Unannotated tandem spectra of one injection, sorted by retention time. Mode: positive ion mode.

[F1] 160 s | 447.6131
136.0624   100
152.0561   49
332.0739   35
216.0874   20
84.0807   20
106.0515   20
365.3939   18
412.1100   17
189.0938   17
215.1358   16
112.0518   15
135.0318   14
170.0443   14
239.0989   13
416.2079   13
218.9840   13
81.0303   13
137.0633   13

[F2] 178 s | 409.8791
353.2183   100
127.0869   96
402.1952   70
162.0557   69
113.0720   65
243.0370   65
382.2067   65
86.0958   60
129.0986   59
217.1172   59
336.2588   59
203.1128   58
295.1447   58
347.1758   58
199.1127   58
249.1614   58
155.0923   57
318.9013   57

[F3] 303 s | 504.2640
504.2616   100
486.2520   15
251.0664   11
177.1124   10
294.1585   9
183.1173   8
368.2492   8
412.2783   8
230.1573   8
152.0820   8
417.1656   8
249.1551   8
205.0437   8
265.1841   8
349.1635   8
223.1304   7
213.1201   6
293.1673   6

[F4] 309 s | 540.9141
379.0318   100
381.0313   97
354.9457   85
352.9494   66
540.9171   33
210.0679   29
380.0337   27
153.0007   23
382.0317   17
538.9142   17
353.9476   13
182.0736   12
202.9506   10
173.7949   9
307.9677   8
458.9322   8
444.2410   7
444.9171   7

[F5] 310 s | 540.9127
381.0312   100
379.0338   88
354.9482   68
540.9133   49
352.9496   43
153.0016   41
382.0332   30
210.0651   29
380.0388   27
202.9530   26
538.9104   16
200.9560   14
355.9471   13
442.9336   12
446.9221   12
356.9490   11
182.0688   11
202.9910   10

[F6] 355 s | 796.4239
303.2292   100
437.1917   26
304.2377   18
305.2318   18
298.2683   17
321.2377   17
263.2401   15
417.1704   15
402.2031   14
678.3566   13
419.1531   12
604.3370   12
119.0797   12
243.8216   12
603.3503   12
356.2376   11
173.0932   11
295.3051   11

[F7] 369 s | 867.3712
453.1671   100
454.1698   23
455.1650   16
437.1942   4
606.5504   4
438.2010   3
454.2613   3
456.1722   3
184.0761   3
453.2440   3
605.5601   3
443.0604   2
159.0961   2
187.0793   2
497.0423   2

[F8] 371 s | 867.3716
453.1680   100
454.1724   38
437.1938   13
455.1628   13
456.1728   6
437.2439   5
208.1322   4
515.2560   4
362.8677   4
630.2891   4
251.9238   4
206.9038   4
453.2466   4
506.7589   4
751.8364   4
334.1334   4
438.1982   3
758.9989   3

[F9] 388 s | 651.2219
337.1056   100
437.1950   34
338.1094   23
335.2185   20
200.1799   16
307.1970   15
297.1559   15
369.1880   14
469.2303   14
264.2655   13
165.0987   13
187.0655   13
354.1794   13
121.1055   13
293.0651   13
457.2173   13
440.4905   12
318.0746   12

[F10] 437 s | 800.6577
184.0730   100
264.2662   38
602.5854   14
504.3036   12
782.6483   10
620.5953   10
526.2698   10
783.6525   8
534.2894   8
217.1026   8
798.4240   7
185.0779   7
661.6558   7
247.2480   7
573.2010   7
683.4350   7
186.0719   6
194.9998   6

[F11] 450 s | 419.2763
419.2753   100
95.0857   15
127.0347   15
118.0862   14
322.2719   13
375.2438   13
130.0660   13
312.8427   12
309.2143   12
264.2787   11
337.1781   11
138.0912   10
199.0931   10
184.0734   10
150.1272   10
181.1216   10
336.3063   10
355.2631   10

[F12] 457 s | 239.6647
203.1155   100
151.0892   62
218.1312   58
119.0862   53
157.0517   52
124.0812   52
77.0385   51
82.0714   51
125.0952   48
196.1028   45
197.1485   45
231.9758   44
188.9982   43
165.1039   42
204.1225   42
178.0926   42
199.1015   42
157.9772   41

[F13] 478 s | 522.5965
522.5989   100
184.0722   24
89.0592   23
195.1204   17
125.0998   17
97.0967   17
240.0930   17
124.9974   16
261.2050   15
133.0872   15
345.2489   15
224.0164   14
270.3065   14
293.2187   14
231.2469   13
135.1152   13
479.2825   13
271.3148   13

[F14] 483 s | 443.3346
443.3341   100
149.1304   16
261.1331   15
379.3136   15
82.0913   14
118.0889   13
139.0858   13
202.1227   12
83.0885   12
73.0303   12
184.0818   12
189.0230   11
263.2329   11
313.1242   11
441.3636   11
223.2049   11
337.2404   11
424.3340   11

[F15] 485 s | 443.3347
443.3350   100
261.1353   8
243.1396   8
122.1097   7
308.3553   7
172.0750   7
397.2716   7
106.0701   7
154.0891   7
360.1884   7
163.1458   7
175.1288   7
373.1868   7
405.3511   7
116.0517   6
253.2162   6
441.1589   6
188.0676   6

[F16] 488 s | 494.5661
494.5663   100
120.0885   19
98.9842   16
145.0418   16
184.0705   16
240.2655   15
464.3266   14
369.2841   14
413.3280   14
340.6732   14
149.0916   13
248.2118   13
227.0703   13
313.2298   13
414.3152   13
140.0745   12
201.1686   12
321.2559   12

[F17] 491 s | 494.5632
494.5658   100
477.1650   15
109.1028   14
211.0936   14
248.0456   14
291.2305   14
328.8135   13
286.0265   13
391.3818   13
492.3213   13
133.0848   12
187.1308   12
491.2933   12
167.0867   12
140.0744   11
148.0133   11
380.3203   11
242.9905   11

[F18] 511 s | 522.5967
522.5984   100
383.3478   11
270.3130   9
366.3601   6
184.0696   5
97.1006   5
435.1880   5
83.0849   4
140.0628   4
137.0421   4
155.0059   4
520.2953   4
86.1014   4
125.0753   4
212.0190   4
227.1632   4
281.1363   4
135.1175   4

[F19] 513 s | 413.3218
413.3256   100
184.0740   26
273.2826   22
172.1191   19
166.0759   18
110.1059   17
147.1223   17
155.0725   17
135.0665   16
87.1003   16
349.3084   16
107.0903   15
139.0997   15
158.1597   15
328.3055   14
109.1008   14
149.0259   14
264.2645   14

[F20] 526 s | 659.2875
659.2875   100
583.2505   13
639.3130   12
638.2931   8
375.2850   8
582.2439   6
581.2457   5
640.3224   5
503.4978   4
359.2921   4
325.2405   4
243.0867   4
222.1221   4
264.2670   4
528.3056   4
363.2857   4
372.2948   4
459.0854   4

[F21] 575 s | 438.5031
438.5036   100
186.2182   9
298.7101   6
298.2825   6
311.2938   6
135.1170   6
217.2518   6
436.3997   6
85.1026   6
163.1074   6
213.1896   6
146.0224   5
240.2720   5
183.1199   5
352.3612   5
129.0861   5
184.0733   5
436.4612   5

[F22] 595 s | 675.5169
675.5161   100
565.2501   12
205.1150   8
509.1888   7
621.3032   6
293.1708   5
321.2425   5
335.1746   5
167.0842   5
561.4006   5
184.0735   5
271.2081   5
265.2684   4
313.2717   4
537.4880   4
601.5065   4
673.6384   4
223.0575   4

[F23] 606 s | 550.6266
550.6256   100
184.0738   16
492.5699   15
298.3537   12
151.1179   10
534.5573   10
184.1142   10
191.1525   10
225.1694   10
450.0675   10
548.4053   10
509.3121   9
465.5227   9
124.0881   9
418.3080   9
506.5682   9
147.1177   9
350.2347   9

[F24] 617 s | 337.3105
284.2951   100
109.0656   83
109.0975   83
159.1287   82
93.0680   76
123.0803   72
121.0685   70
183.1148   70
297.1974   70
124.9975   69
151.0420   69
180.1332   67
92.0573   65
291.1934   65
161.1284   63
335.1963   63
147.0790   62
175.1498   62

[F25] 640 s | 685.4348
685.4328   100
497.2804   21
195.0191   17
128.1213   17
584.6409   16
83.0866   15
147.1294   14
347.2235   14
431.3642   14
553.3384   14
428.3639   14
132.0959   14
235.1319   14
309.2141   14
626.6859   14
311.3113   14
189.1320   13
302.1418   13

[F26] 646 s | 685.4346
685.4336   100
496.2674   5
552.3280   3
608.3862   3
495.2738   2
608.4268   2
683.5215   2
683.3820   2
553.3312   2
231.1255   2
120.0816   2
115.0876   2
209.1139   2
348.2611   2
664.6682   2
609.4011   1
230.1293   1
71.9672   1

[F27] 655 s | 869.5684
207.1249   100
209.1052   21
165.1142   20
208.1164   14
150.0670   14
149.0656   8
184.0716   6
205.1046   6
738.5501   5
203.1151   5
163.0466   5
206.1092   5
166.1001   5
189.0119   5
607.3806   5
211.1243   5
210.1082   5
787.4028   4

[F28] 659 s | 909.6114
247.1663   100
124.0858   34
245.1393   24
248.1579   22
249.1358   22
245.0962   16
244.1445   12
244.2676   11
173.1536   10
242.1765   10
189.1131   9
442.9142   9
480.4320   9
125.0911   8
228.2070   8
243.1781   8
148.0884   8
250.1258   8

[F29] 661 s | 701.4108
184.0726   100
701.4096   43
606.5602   18
364.2598   16
605.5455   15
563.5116   14
94.0786   13
551.3336   12
166.0734   12
337.2740   12
371.2658   12
161.1337   11
607.4182   11
664.4568   11
313.2771   11
280.2717   11
607.4715   10
292.3006   10

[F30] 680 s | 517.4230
515.5290   100
162.1064   89
515.4337   76
249.0674   75
514.4581   75
132.1029   71
131.0859   69
123.1200   65
332.8451   63
94.0656   61
420.4447   58
123.0913   56
270.3039   56
193.1583   52
421.8317   52
165.0887   51
405.3427   51
135.0782   50

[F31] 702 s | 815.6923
184.0736   100
616.6023   16
796.6782   14
264.2691   13
634.6102   13
813.7922   12
185.0779   12
638.6036   11
673.6035   11
617.6070   10
252.2767   9
124.0880   9
121.1123   8
339.2840   8
639.6053   8
419.2473   8
165.1143   8
813.0381   8

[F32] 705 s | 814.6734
184.0728   100
616.5987   18
634.6097   17
282.2785   15
264.2675   15
617.5998   10
185.0773   9
796.6742   9
636.6247   7
619.6320   6
265.2725   6
370.3624   6
675.6286   6
812.7872   6
361.0369   6
638.6172   6
135.9897   6
193.1082   6

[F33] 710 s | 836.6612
836.6602   100
184.0756   19
474.3865   17
778.5959   16
776.5897   15
146.9851   12
291.2431   11
753.2773   11
704.6177   11
828.3684   11
660.6469   11
419.3575   10
185.0720   10
263.1492   10
169.0998   10
522.5333   10
633.6182   10
643.5086   10

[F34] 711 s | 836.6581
836.6612   100
184.0738   60
223.0565   22
185.0824   15
355.0723   15
285.0225   14
210.1217   13
282.2907   13
645.5016   13
362.3306   12
101.0697   12
201.1150   12
452.4784   12
462.1276   12
268.0081   12
531.4954   12
356.0686   11
652.5988   11

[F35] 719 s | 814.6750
184.0731   100
264.2672   74
616.6023   52
634.6136   45
265.2711   31
635.6108   26
796.6683   24
370.3675   20
282.2755   17
185.0769   16
617.6006   15
252.2706   13
605.6118   11
797.6761   11
253.2708   11
604.5959   11
207.1251   10
636.6272   10

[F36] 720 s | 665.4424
264.2698   100
252.2667   32
247.2070   23
265.2751   21
495.2707   18
482.5247   16
618.6749   16
282.2787   16
624.5624   16
628.5979   16
375.3588   15
662.7654   15
663.4889   15
663.6088   15
662.6115   15
275.2773   15
452.4785   15
551.3346   15

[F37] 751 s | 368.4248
368.4244   100
324.3271   24
90.9807   20
119.0882   18
144.0797   16
88.0749   16
213.9066   16
267.2723   16
165.1214   16
101.0593   15
145.0629   15
319.2628   14
106.0861   14
189.1727   14
97.0944   13
323.2603   13
229.0448   13
145.0821   12

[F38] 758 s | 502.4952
500.5175   100
502.4969   75
155.0079   42
499.4508   40
138.8604   39
353.1822   37
178.1081   33
287.2543   33
125.0883   32
221.1214   31
475.0302   31
459.3528   29
203.0217   29
458.3309   29
107.0527   28
499.5570   28
457.4249   26
415.4168   25

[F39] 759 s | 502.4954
500.5182   100
277.2296   38
109.1068   36
502.4899   36
113.0981   34
149.0281   31
255.1264   31
124.0851   29
500.4314   29
306.0097   28
237.1416   28
293.3132   28
111.1155   27
209.1311   27
405.3380   27
93.0822   26
360.2931   26
474.4283   25

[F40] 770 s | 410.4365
410.4425   100
124.0880   37
158.1549   36
123.0826   33
279.1668   28
393.4616   25
269.1811   25
132.0802   24
97.0340   24
242.2788   23
95.0936   22
173.0752   21
296.1500   20
408.3705   20
164.1350   20
186.1833   20
362.2740   19
165.1144   19

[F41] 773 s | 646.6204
264.2697   100
282.2795   21
632.6401   18
265.2761   15
264.3206   14
252.2737   14
643.5739   14
292.2986   10
145.8352   9
536.6767   9
262.2544   9
328.2695   9
644.6185   9
628.6036   9
582.5908   9
105.0705   9
167.1202   9
282.3238   8

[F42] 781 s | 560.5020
560.5018   100
335.9966   5
558.5776   4
136.0572   4
558.5515   4
111.0927   3
83.0830   3
557.4933   3
166.1068   3
456.4572   3
101.0796   3
193.1694   3
516.3895   3
527.0455   2
135.0851   2
89.0573   2
193.0782   2
546.5070   2

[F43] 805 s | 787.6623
184.0726   100
185.0746   19
652.6959   10
600.5109   10
645.4136   10
138.0581   9
450.8378   9
167.1455   8
551.0457   8
633.7159   8
104.1034   8
266.2561   7
498.5045   7
636.7971   7
648.8015   7
350.0883   7
358.7589   7
485.2176   7

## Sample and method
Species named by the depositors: Pseudomonas aeruginosa group
Acquired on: maXis
Material: sputum culture in artificial CF medium
Health: cystic fibrosis
Setting: pH 7
Dataset: WinCF pH Experiments
